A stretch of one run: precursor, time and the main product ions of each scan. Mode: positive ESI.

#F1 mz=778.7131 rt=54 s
549.899 (14), 608.969 (11), 614.151 (9), 641.857 (46), 656.285 (10), 658.577 (11), 663.855 (100), 669.428 (15), 675.955 (14), 689.099 (9), 721.115 (23), 727.993 (13), 741.715 (13), 760.284 (16)

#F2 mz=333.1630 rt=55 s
98.875 (10), 158.893 (100), 200.848 (7), 218.082 (4), 218.817 (78), 238.818 (62), 272.826 (48), 300.287 (6), 314.017 (4), 315.096 (6), 324.226 (3)

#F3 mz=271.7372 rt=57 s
84.921 (7), 110.034 (4), 169.181 (4), 175.077 (6), 177.018 (10), 201.222 (15), 226.074 (6), 230.757 (100), 236.247 (6), 248.173 (22), 248.810 (13), 253.256 (6), 254.023 (23), 255.205 (6)

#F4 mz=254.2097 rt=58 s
194.111 (77), 195.153 (100), 211.919 (8), 220.100 (6), 235.905 (5), 237.129 (47)

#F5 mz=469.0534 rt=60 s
235.138 (9), 251.253 (7), 264.324 (3), 336.733 (7), 354.701 (100), 355.342 (6), 417.034 (4)

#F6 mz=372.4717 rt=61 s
223.099 (7), 250.191 (11), 255.126 (32), 259.921 (8), 298.138 (4), 309.986 (25), 312.148 (3), 326.118 (8), 354.272 (100), 355.168 (74), 356.287 (8)

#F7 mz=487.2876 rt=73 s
182.162 (5), 190.970 (9), 208.023 (16), 209.195 (5), 216.871 (13), 226.077 (6), 229.038 (5), 243.833 (5), 353.131 (14), 354.184 (8), 371.042 (100), 434.364 (5), 469.054 (13), 470.137 (11)

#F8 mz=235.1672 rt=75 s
70.004 (6), 92.932 (3), 109.937 (94), 110.916 (4), 137.855 (14), 162.057 (100), 162.852 (4), 165.932 (87), 189.856 (27), 191.105 (3), 207.112 (40), 217.154 (27), 218.112 (3)

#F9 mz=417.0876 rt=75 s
181.052 (6), 198.782 (12), 224.975 (31), 236.018 (35), 242.892 (21), 245.740 (5), 269.031 (6), 272.937 (8), 282.828 (6), 316.335 (6), 371.009 (36), 373.006 (100), 381.069 (9), 399.009 (20)

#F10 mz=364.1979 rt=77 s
109.954 (23), 156.004 (100), 224.985 (6), 243.787 (7), 249.912 (5), 289.354 (25), 337.395 (10), 346.104 (23)

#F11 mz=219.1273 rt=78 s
85.122 (6), 101.992 (100), 118.881 (68), 165.113 (3), 175.086 (5), 188.106 (4), 202.107 (3), 203.061 (19)

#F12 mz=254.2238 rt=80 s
176.175 (3), 194.148 (100), 195.193 (72), 211.984 (8), 220.059 (7), 237.112 (15)

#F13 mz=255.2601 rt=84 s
167.147 (11), 168.138 (4), 194.019 (26), 195.056 (100), 196.090 (51), 197.084 (5), 211.947 (10), 236.821 (9), 238.111 (22)

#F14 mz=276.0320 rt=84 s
137.872 (10), 186.105 (3), 196.897 (8), 198.058 (13), 230.204 (40), 234.786 (38), 244.174 (4), 258.132 (100), 258.960 (4)

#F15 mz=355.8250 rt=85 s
130.019 (5), 140.076 (6), 147.965 (100), 151.072 (5), 180.040 (5), 183.185 (12), 195.070 (8), 208.873 (32), 224.259 (94), 268.202 (10), 282.293 (5), 337.077 (21), 338.300 (12), 346.682 (5)

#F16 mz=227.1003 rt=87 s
69.998 (7), 84.070 (6), 116.023 (39), 180.963 (17), 195.985 (5), 208.972 (100)

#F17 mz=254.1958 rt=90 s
194.071 (53), 195.164 (100), 212.230 (5), 237.137 (24)

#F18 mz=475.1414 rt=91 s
217.199 (5), 249.149 (100), 292.139 (4), 299.009 (5), 357.859 (3), 390.296 (4), 431.170 (5), 433.667 (8), 434.716 (5), 438.238 (4), 456.237 (13), 457.117 (20)

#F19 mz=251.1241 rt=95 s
109.996 (12), 156.932 (3), 166.055 (20), 178.062 (32), 205.862 (4), 209.819 (100), 223.204 (9), 233.209 (7)

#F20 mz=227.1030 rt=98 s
115.948 (23), 135.123 (8), 149.078 (3), 181.109 (18), 185.151 (6), 195.209 (4), 209.018 (100)

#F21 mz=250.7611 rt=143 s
184.376 (12), 209.706 (100), 227.624 (34)

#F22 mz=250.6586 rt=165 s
115.870 (10), 156.415 (4), 165.529 (10), 209.704 (100), 227.675 (14)

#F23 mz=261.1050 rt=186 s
136.046 (100), 146.963 (31), 154.982 (43), 232.140 (21), 233.235 (28), 244.244 (7)

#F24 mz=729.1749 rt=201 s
240.149 (9), 373.242 (7), 465.958 (4), 483.261 (11), 484.092 (12), 501.080 (100), 541.870 (6), 614.148 (5)

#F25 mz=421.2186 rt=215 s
154.895 (3), 211.100 (49), 241.078 (100), 259.209 (97), 272.187 (6), 325.230 (8), 385.823 (5), 402.926 (6), 411.916 (13)

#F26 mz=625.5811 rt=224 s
363.340 (27), 481.381 (34), 491.282 (52), 492.230 (19), 508.473 (92), 509.406 (22), 552.263 (32), 562.424 (100), 563.449 (34), 571.483 (21), 581.619 (52), 589.480 (27), 590.346 (34), 607.444 (87)

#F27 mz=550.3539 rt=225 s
235.141 (4), 304.145 (4), 389.380 (9), 407.116 (11), 417.037 (85), 432.296 (6), 435.140 (100), 483.494 (5), 514.501 (8), 532.130 (5), 540.490 (3)

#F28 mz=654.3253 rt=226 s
320.102 (15), 336.179 (15), 381.205 (20), 436.996 (19), 456.255 (16), 489.331 (18), 520.078 (17), 536.651 (30), 537.342 (100), 554.270 (43), 591.292 (45), 594.342 (18), 607.136 (20), 635.465 (15)

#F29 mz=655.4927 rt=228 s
301.140 (23), 357.767 (34), 440.288 (20), 526.229 (38), 537.471 (32), 538.432 (100), 540.179 (29), 550.202 (16), 555.039 (19), 592.457 (35), 611.347 (22), 618.329 (20), 624.951 (18), 637.448 (15)

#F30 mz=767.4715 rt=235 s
405.144 (7), 406.290 (11), 541.263 (5), 589.363 (17), 605.580 (4), 671.937 (7), 683.308 (58), 708.638 (7), 713.199 (100), 731.166 (94), 735.049 (5), 736.440 (13), 749.176 (63), 749.880 (7)

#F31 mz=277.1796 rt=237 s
144.062 (29), 154.029 (3), 186.018 (59), 187.976 (3), 201.211 (6), 202.082 (10), 204.074 (16), 229.047 (100), 230.069 (30), 241.063 (8), 247.084 (77), 258.299 (9), 259.131 (7), 260.145 (31)

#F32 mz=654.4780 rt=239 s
203.020 (17), 266.833 (41), 295.030 (17), 305.075 (25), 356.188 (22), 363.422 (18), 471.327 (52), 537.139 (38), 538.510 (40), 544.444 (25), 554.307 (48), 591.578 (27), 636.494 (100), 646.326 (59)

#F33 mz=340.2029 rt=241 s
131.952 (100), 175.194 (4), 208.956 (14), 213.140 (5), 250.188 (11), 258.954 (8), 282.065 (9), 293.910 (9), 322.203 (18)

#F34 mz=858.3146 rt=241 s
378.174 (5), 498.133 (5), 529.222 (9), 540.060 (16), 597.097 (3), 610.164 (9), 628.056 (100), 706.208 (5), 744.997 (10), 782.021 (5), 794.523 (11), 805.307 (6), 839.067 (57), 840.404 (22)

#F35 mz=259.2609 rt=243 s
211.138 (14), 223.089 (13), 241.066 (100), 242.191 (4)

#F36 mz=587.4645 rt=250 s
181.023 (9), 187.044 (18), 201.126 (56), 264.872 (11), 301.159 (30), 305.202 (8), 319.075 (8), 387.118 (100), 401.184 (74), 503.490 (8), 527.039 (7), 538.944 (8), 564.653 (28), 568.309 (22)

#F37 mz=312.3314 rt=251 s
221.279 (7), 303.307 (100)

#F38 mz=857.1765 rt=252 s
363.158 (5), 397.243 (9), 426.968 (5), 439.122 (19), 494.054 (12), 529.636 (10), 627.881 (18), 643.260 (100), 813.318 (6), 824.656 (7), 826.668 (6), 838.138 (32), 847.572 (23), 850.641 (5)

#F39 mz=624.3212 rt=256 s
460.880 (9), 524.429 (9), 587.358 (26), 588.558 (3), 605.228 (100), 606.327 (15), 615.202 (10)

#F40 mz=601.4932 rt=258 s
183.156 (4), 201.127 (35), 283.142 (11), 301.149 (5), 383.290 (7), 401.181 (100), 583.350 (6)

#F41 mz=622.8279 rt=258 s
223.127 (17), 240.106 (4), 262.321 (4), 306.314 (8), 323.214 (100), 324.895 (5), 378.145 (6), 406.216 (18), 423.342 (71), 424.495 (7), 435.377 (4), 523.451 (50), 576.212 (7), 606.394 (21)

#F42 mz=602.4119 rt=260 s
201.088 (27), 283.128 (13), 301.166 (6), 319.259 (5), 401.162 (100), 402.147 (21), 483.287 (4)

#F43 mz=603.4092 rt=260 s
201.072 (41), 202.074 (18), 219.033 (5), 283.295 (6), 284.159 (12), 285.075 (5), 302.148 (8), 319.227 (6), 320.092 (9), 401.430 (58), 402.298 (98), 403.201 (100), 485.036 (5), 585.013 (8)

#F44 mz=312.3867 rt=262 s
303.325 (100)

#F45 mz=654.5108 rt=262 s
293.035 (16), 297.910 (17), 350.965 (18), 365.097 (16), 376.279 (17), 423.326 (24), 520.281 (16), 523.336 (19), 537.224 (100), 554.020 (41), 591.238 (34), 618.385 (18), 619.158 (25), 636.249 (34)

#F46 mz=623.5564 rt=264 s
240.166 (9), 306.217 (9), 323.071 (99), 324.357 (18), 341.303 (22), 406.156 (27), 423.235 (85), 440.960 (9), 506.264 (9), 523.485 (100), 524.269 (11), 587.224 (13), 605.346 (76), 606.314 (8)

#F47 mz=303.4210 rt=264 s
190.838 (5), 211.753 (35), 273.273 (13), 294.313 (100)

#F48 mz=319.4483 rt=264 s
237.288 (6), 303.322 (100), 310.359 (6)

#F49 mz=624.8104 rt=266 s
323.225 (15), 324.271 (16), 335.122 (10), 378.246 (10), 424.357 (42), 439.071 (10), 519.217 (10), 524.242 (34), 525.470 (18), 559.451 (11), 588.290 (35), 606.148 (100), 607.789 (27), 616.908 (19)

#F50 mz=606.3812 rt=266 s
422.277 (5), 440.298 (24), 587.397 (100), 588.298 (24)

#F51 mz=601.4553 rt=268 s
200.981 (19), 283.210 (11), 300.968 (7), 319.255 (4), 383.268 (6), 401.217 (100), 483.207 (4), 517.179 (19), 529.143 (4), 541.472 (7), 547.038 (21), 564.791 (17), 565.458 (33), 583.183 (40)

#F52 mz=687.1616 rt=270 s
400.803 (11), 472.023 (8), 500.004 (13), 517.132 (16), 518.093 (7), 545.051 (100), 546.071 (12), 551.234 (3), 678.027 (10)

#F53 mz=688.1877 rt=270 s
400.903 (13), 401.914 (8), 471.818 (4), 499.961 (7), 501.017 (3), 517.064 (24), 518.073 (10), 519.181 (3), 529.002 (3), 545.109 (100), 546.115 (52), 547.103 (20), 678.240 (3)

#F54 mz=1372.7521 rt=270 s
672.462 (23), 811.303 (100), 828.386 (30), 880.230 (20), 1151.625 (16), 1251.286 (20), 1257.520 (18), 1300.126 (20), 1324.663 (17), 1327.408 (49), 1337.419 (17), 1344.431 (85), 1354.529 (44), 1355.506 (44)

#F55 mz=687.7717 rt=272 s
400.949 (17), 472.071 (4), 499.914 (9), 501.152 (5), 517.055 (23), 545.048 (100), 546.012 (18), 678.124 (3)

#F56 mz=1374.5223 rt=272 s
784.409 (20), 811.426 (100), 812.395 (48), 813.433 (32), 828.431 (18), 829.593 (58), 1328.454 (40), 1329.490 (43), 1339.668 (18), 1344.590 (22), 1345.507 (61), 1346.466 (36), 1355.349 (39), 1356.427 (66)

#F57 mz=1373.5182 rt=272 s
786.149 (19), 811.259 (76), 812.433 (53), 828.376 (29), 829.305 (34), 1327.499 (42), 1328.624 (27), 1338.106 (27), 1343.478 (17), 1344.454 (61), 1345.594 (100), 1354.486 (21), 1355.531 (80), 1356.410 (47)

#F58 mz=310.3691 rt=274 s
120.028 (6), 128.947 (4), 197.903 (9), 214.978 (10), 227.752 (100), 273.744 (12), 280.174 (5), 301.205 (84), 301.852 (16)

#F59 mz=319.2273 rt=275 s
227.793 (53), 236.755 (23), 290.919 (3), 301.182 (8), 310.139 (100), 310.797 (18)

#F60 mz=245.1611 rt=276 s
69.981 (16), 119.970 (100), 131.057 (4), 153.189 (4), 217.121 (45), 227.125 (3)

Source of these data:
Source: Streptomyces sp.
Mass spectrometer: LCQ Fleet
Medium: M8
Time: 24 h
Strain: ID38640
Data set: Streptomyces sp. ID38640 with associated metabolites
Keywords: Pseudouridimycin, Lydicamycin, Ectoine, Nocardamine, Ulleungdin
